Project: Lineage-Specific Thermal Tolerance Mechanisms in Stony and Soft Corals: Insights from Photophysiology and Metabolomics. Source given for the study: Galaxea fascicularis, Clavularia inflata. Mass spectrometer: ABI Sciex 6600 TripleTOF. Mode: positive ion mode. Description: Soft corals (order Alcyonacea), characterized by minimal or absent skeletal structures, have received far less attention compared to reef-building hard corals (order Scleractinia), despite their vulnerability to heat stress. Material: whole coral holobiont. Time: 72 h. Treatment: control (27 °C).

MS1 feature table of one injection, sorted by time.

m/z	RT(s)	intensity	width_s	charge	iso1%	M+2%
105.070	97	3.3e6	11	-	-	-
177.113	97	3.3e6	80	-	-	-
114.066	97	3.0e6	37	-	-	-
176.118	97	3.0e6	80	-	-	-
159.117	97	3.0e6	8	-	-	-
161.132	97	2.9e6	9	-	-	-
542.332	97	2.6e6	9	-	-	-
171.117	97	2.2e6	9	-	-	-
633.451	97	2.1e6	30	-	-	-
133.101	97	2.0e6	10	-	-	-
161.107	97	1.9e6	67	-	-	-
135.092	97	1.9e6	86	-	-	-
335.258	97	1.8e6	16	-	-	-
555.328	97	1.6e6	7	-	-	-
163.123	97	1.5e6	36	-	-	-
827.314	97	1.4e6	49	-	-	-
173.107	97	1.4e6	42	-	-	-
403.160	97	1.4e6	14	-	-	-
147.117	97	1.3e6	5	-	-	-
169.101	97	1.3e6	12	-	-	-
475.269	97	1.3e6	7	-	-	-
121.101	97	1.2e6	7	-	-	-
183.117	97	1.2e6	10	-	-	-
533.272	97	1.5e7	9	1	36	-
493.280	97	1.3e7	8	1	32	-
275.200	97	1.3e7	7	1	23	-
535.288	97	1.0e7	9	1	33	11
331.227	97	8.8e6	9	-	-	-
241.195	97	8.6e6	8	1	17	-
239.179	97	8.4e6	9	1	20	-
799.631	97	8.3e6	35	-	-	-
495.296	97	5.6e6	8	1	36	-
229.195	97	5.5e6	7	1	23	-
277.216	97	5.1e6	7	-	-	-
175.148	97	3.8e6	9	-	-	-
610.427	97	3.8e6	9	2	79	-
173.132	97	3.6e6	10	-	-	-
113.071	97	3.5e6	86	-	-	-
94.065	97	3.4e6	75	-	-	-
88.956	97	3.3e6	5	-	-	-
213.164	97	2.6e6	8	-	-	-
261.221	97	2.6e6	8	-	-	-
551.262	97	2.5e6	8	-	-	-
165.113	97	2.5e6	82	-	-	-
164.118	97	2.0e6	65	-	-	-
119.086	97	2.0e6	10	-	-	-
796.523	97	1.9e6	14	-	-	-
145.101	97	1.9e6	7	-	-	-
544.348	97	1.7e6	10	-	-	-
796.718	97	1.7e6	23	-	-	-
185.132	97	1.6e6	15	-	-	-
153.113	97	1.4e6	44	-	-	-
149.107	97	1.3e6	40	-	-	-
165.088	97	1.3e6	20	-	-	-
135.117	97	1.3e6	6	-	-	-
109.101	97	1.1e6	8	-	-	-
122.071	98	9.1e6	60	-	-	-
284.295	98	5.1e6	19	-	-	-
951.586	98	2.5e6	26	-	-	-
213.113	98	2.1e6	86	-	-	-
202.109	98	1.9e6	85	-	-	-
117.070	98	1.8e6	13	-	-	-
159.067	98	1.7e6	84	-	-	-
163.148	98	1.5e6	7	-	-	-
187.112	98	1.3e6	7	-	-	-
84.056	99	9.2e6	85	-	-	-
111.092	99	6.6e6	84	-	-	-
85.040	99	3.0e6	92	-	-	-
609.451	99	2.6e6	27	-	-	-
751.477	99	1.5e6	13	-	-	-
88.737	99	1.4e6	32	-	-	-
574.432	99	8.3e6	7	1	35	-
596.414	99	4.1e6	7	1	37	-
388.254	99	2.1e6	11	-	-	-
143.118	99	1.9e6	8	-	-	-
235.205	99	1.6e6	5	-	-	-
217.195	99	1.6e6	7	-	-	-
607.436	99	1.4e6	29	-	-	-
265.082	99	1.1e6	14	-	-	-
309.242	99	1.1e6	5	-	-	-
96.056	100	8.3e6	87	-	-	-
99.067	100	2.7e6	63	-	-	-
842.284	100	1.9e6	63	-	-	-
72.081	100	1.6e6	60	-	-	-
954.526	100	1.2e6	5	-	-	-
147.067	100	1.2e6	17	-	-	-
291.118	100	1.1e6	5	-	-	-
125.107	101	2.1e6	90	-	-	-
955.542	101	1.5e6	34	-	-	-
194.154	101	1.1e6	17	-	-	-
349.274	101	1.2e7	5	1	22	-
560.416	101	4.7e6	7	1	37	-
285.242	101	2.9e6	7	-	-	-
785.616	101	1.9e6	22	-	-	-
325.237	102	3.6e6	7	-	-	-
331.263	102	2.7e6	5	-	-	-
582.398	102	2.7e6	6	-	-	-
163.087	102	1.1e6	22	-	-	-
110.071	103	1.4e7	89	-	-	-
163.098	103	5.4e6	85	-	-	-
85.076	103	3.4e6	65	-	-	-
89.068	103	3.1e6	7	-	-	-
336.239	103	2.8e6	13	-	-	-
189.113	103	2.7e6	61	-	-	-
140.093	103	2.4e6	64	-	-	-
87.092	103	2.2e6	59	-	-	-
151.098	103	2.1e6	71	-	-	-
201.113	103	1.8e6	84	-	-	-
233.190	103	1.6e6	7	-	-	-
203.129	103	1.4e6	37	-	-	-
113.082	103	1.3e6	26	-	-	-
97.029	103	1.2e6	6	-	-	-
509.273	103	1.1e6	5	-	-	-
127.058	103	1.1e6	8	-	-	-
363.250	103	6.9e6	16	-	-	-
190.134	103	1.2e6	22	-	-	-
584.354	104	2.3e6	5	-	-	-
450.379	104	1.7e6	6	-	-	-
318.229	104	1.4e6	10	-	-	-
215.129	104	1.4e6	48	-	-	-
125.071	105	3.0e6	67	-	-	-
140.107	105	2.8e6	96	-	-	-
632.941	105	2.1e6	8	-	-	-
532.384	105	1.9e6	7	-	-	-
127.039	105	1.3e6	7	-	-	-
358.161	105	1.2e6	8	-	-	-
125.082	105	9.3e6	87	-	-	-
341.134	105	5.9e6	50	-	-	-
89.068	105	4.0e6	3	-	-	-
829.616	105	2.2e6	8	-	-	-
364.254	105	1.2e6	14	-	-	-
283.129	105	1.1e6	5	-	-	-
294.279	106	3.6e6	6	-	-	-
388.143	106	1.6e6	16	-	-	-
312.289	106	1.4e6	6	-	-	-
904.592	106	1.3e6	22	-	-	-
403.284	107	4.0e6	6	1	27	-
73.076	107	3.6e6	70	-	-	-
819.607	107	3.4e6	16	-	-	-
632.439	107	2.9e6	9	-	-	-
191.154	107	1.7e6	36	-	-	-
554.366	107	1.6e6	5	-	-	-
834.578	107	1.1e6	12	-	-	-
346.331	107	1.6e6	36	-	-	-
582.364	107	1.4e6	9	-	-	-
311.237	107	1.2e6	5	-	-	-
719.240	107	1.1e6	13	-	-	-
387.140	108	8.0e6	19	-	-	-
176.093	108	2.8e6	77	-	-	-
432.280	108	1.9e6	11	-	-	-
159.092	108	1.9e6	53	-	-	-
342.138	108	1.3e6	11	-	-	-
524.393	108	1.2e6	9	-	-	-
557.403	108	1.1e6	4	-	-	-
820.572	109	1.1e7	23	-	-	-
818.603	109	6.9e6	17	-	-	-
561.304	109	4.8e6	5	1	27	-
148.087	109	4.0e6	65	-	-	-
174.103	109	2.9e6	64	-	-	-
125.090	109	1.3e6	19	-	-	-
822.585	109	5.4e6	20	1	45	-
824.602	109	2.7e6	20	-	-	-
128.107	109	2.4e6	96	-	-	-
767.579	109	1.7e6	35	-	-	-
552.447	109	1.3e6	3	-	-	-
377.268	110	1.6e7	7	1	25	-
285.221	110	4.8e6	7	1	26	-
556.348	110	3.3e6	9	1	36	-
228.124	110	1.4e6	55	-	-	-
754.570	110	1.3e6	11	-	-	-
74.096	110	1.1e6	13	-	-	-
176.082	110	1.1e6	14	-	-	-
280.263	110	6.6e6	7	-	-	-
821.575	110	6.2e6	23	-	-	-
176.058	110	2.4e6	49	-	-	-
102.091	110	2.1e6	44	-	-	-
267.211	110	2.0e6	7	-	-	-
188.118	110	1.8e6	47	-	-	-
723.319	110	1.4e6	47	-	-	-
282.120	110	1.3e6	7	-	-	-
101.071	111	4.0e6	103	-	-	-
298.274	111	2.2e6	9	-	-	-
86.060	111	1.7e6	57	-	-	-
790.573	111	1.7e6	10	-	-	-
804.583	111	1.6e6	12	1	60	-
737.335	111	1.3e6	36	-	-	-
116.071	111	1.2e6	3	-	-	-
384.176	112	2.0e6	9	-	-	-
371.145	112	1.9e6	16	-	-	-
345.336	112	1.6e6	5	-	-	-
132.102	112	1.2e6	8	-	-	-
297.185	112	1.2e6	16	-	-	-
313.274	112	3.7e6	7	-	-	-
407.374	112	3.1e6	7	-	-	-
806.612	112	2.7e6	10	1	57	-
88.954	112	2.6e6	16	-	-	-
529.371	112	2.2e6	7	-	-	-
520.363	112	1.9e6	18	-	-	-
632.597	112	1.7e6	6	-	-	-
524.416	112	1.7e6	4	-	-	-
